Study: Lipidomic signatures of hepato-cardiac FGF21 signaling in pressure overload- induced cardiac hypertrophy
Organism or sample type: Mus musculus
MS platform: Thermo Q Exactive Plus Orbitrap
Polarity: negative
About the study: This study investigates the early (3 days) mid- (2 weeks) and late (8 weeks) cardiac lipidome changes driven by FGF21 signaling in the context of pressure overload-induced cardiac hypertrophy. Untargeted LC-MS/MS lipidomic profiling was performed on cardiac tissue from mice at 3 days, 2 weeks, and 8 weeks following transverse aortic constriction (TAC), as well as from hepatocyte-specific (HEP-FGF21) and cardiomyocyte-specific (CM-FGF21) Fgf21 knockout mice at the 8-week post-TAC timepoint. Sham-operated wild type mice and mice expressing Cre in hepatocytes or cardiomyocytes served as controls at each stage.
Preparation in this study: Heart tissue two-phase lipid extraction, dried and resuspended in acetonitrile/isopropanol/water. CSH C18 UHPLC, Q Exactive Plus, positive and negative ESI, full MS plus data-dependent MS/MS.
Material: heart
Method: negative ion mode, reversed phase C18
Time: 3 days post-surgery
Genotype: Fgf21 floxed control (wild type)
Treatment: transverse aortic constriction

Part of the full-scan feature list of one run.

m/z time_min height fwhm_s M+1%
619.0217 10.19 6.1e4 63 -
499.0211 10.19 6.0e4 37 -
584.5268 10.20 1.9e5 10 45
698.5046 10.20 5.9e4 7 -
905.4405 10.22 1.1e5 8 -
1064.3996 10.22 9.5e4 11 48
245.0042 10.22 8.5e4 17 -
483.0455 10.22 8.3e4 51 -
230.9879 10.23 9.0e4 5 -
212.9973 10.24 1.0e5 12 -
321.0183 10.24 8.5e4 70 -
317.0029 10.24 7.0e4 7 -
941.4853 10.25 2.4e5 9 67
940.4879 10.25 7.1e4 8 -
379.0208 10.26 6.7e4 26 -
675.0475 10.26 6.2e4 124 -
287.0127 10.28 6.7e4 27 -
336.9936 10.28 6.6e4 27 -
367.0204 10.28 6.5e4 66 -
185.0022 10.29 6.2e4 26 -
234.9997 10.30 1.0e5 179 -
187.1060 10.30 8.7e4 201 -
259.9011 10.31 2.3e5 14 -
256.9064 10.31 1.0e5 17 -
219.8323 10.31 8.4e4 19 -
230.9882 10.31 8.2e4 6 -
818.5722 10.31 7.8e4 9 -
206.9720 10.32 9.4e4 18 -
322.7983 10.32 7.0e4 10 -
413.0059 10.32 6.5e4 30 -
212.9973 10.33 1.0e5 4 -
210.9161 10.33 6.3e4 14 -
218.9880 10.34 1.3e5 30 -
696.5076 10.34 6.8e4 31 -
260.8993 10.34 6.2e4 15 -
287.9040 10.35 1.8e5 13 -
202.8564 10.35 1.8e5 14 -
301.9560 10.35 1.7e5 15 -
243.9530 10.35 1.1e5 16 -
243.9136 10.35 7.7e4 14 -
